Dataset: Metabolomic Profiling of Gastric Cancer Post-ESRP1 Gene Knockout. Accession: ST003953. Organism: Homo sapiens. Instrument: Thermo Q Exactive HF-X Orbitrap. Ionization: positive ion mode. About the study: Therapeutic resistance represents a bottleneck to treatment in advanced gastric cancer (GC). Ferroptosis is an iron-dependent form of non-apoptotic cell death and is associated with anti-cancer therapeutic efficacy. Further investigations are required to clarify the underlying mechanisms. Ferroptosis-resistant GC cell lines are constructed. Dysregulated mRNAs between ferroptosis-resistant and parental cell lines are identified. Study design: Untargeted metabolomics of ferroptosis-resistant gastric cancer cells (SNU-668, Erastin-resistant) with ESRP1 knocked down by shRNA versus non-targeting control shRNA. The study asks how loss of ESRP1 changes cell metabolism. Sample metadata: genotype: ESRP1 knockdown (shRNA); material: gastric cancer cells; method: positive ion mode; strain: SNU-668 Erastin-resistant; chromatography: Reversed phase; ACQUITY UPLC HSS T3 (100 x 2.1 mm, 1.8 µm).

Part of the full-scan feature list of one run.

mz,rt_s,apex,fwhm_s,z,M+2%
266.0160,350,2.1e6,43,-,-
152.0321,350,1.2e6,47,-,-
140.0249,350,1.0e6,11,-,-
113.0762,350,1.0e6,12,-,-
278.0119,350,9.6e5,21,-,-
82.0142,350,1.2e7,10,-,-
274.0171,350,6.7e6,54,-,-
103.0507,350,3.9e6,15,-,-
286.0431,350,3.3e6,39,-,-
124.0438,350,2.3e6,25,-,-
198.0847,350,1.8e6,14,-,-
134.0711,350,1.8e6,5,-,-
139.0280,350,1.0e6,13,-,-
130.0405,350,1.0e6,32,-,-
479.3081,350,9.5e5,12,-,-
144.0687,350,4.8e6,52,-,-
95.5459,350,3.0e6,35,-,-
202.0646,350,1.2e6,16,-,-
74.0328,351,4.8e6,5,-,-
265.9856,351,3.3e6,39,-,-
104.0611,351,2.8e6,13,-,-
216.1592,351,1.7e6,2,-,-
221.1595,351,1.1e6,12,-,-
231.1251,351,1.1e6,25,-,-
294.0493,351,8.9e5,32,-,-
329.0046,351,8.6e5,14,-,-
84.0880,351,7.8e5,4,-,-
301.0361,351,1.3e6,22,-,-
249.1551,351,1.2e6,10,-,-
251.1638,351,7.7e5,10,-,-
157.0582,352,4.1e6,48,-,-
184.1180,352,1.9e6,7,-,-
179.0538,352,1.2e6,11,-,-
291.0073,352,1.1e6,19,-,-
190.1006,352,9.7e5,5,-,-
228.1785,352,9.7e5,6,-,-
230.1233,352,8.2e6,36,-,-
169.0456,352,5.4e6,68,-,-
104.5596,352,4.8e6,22,-,-
200.1129,352,2.6e6,15,-,-
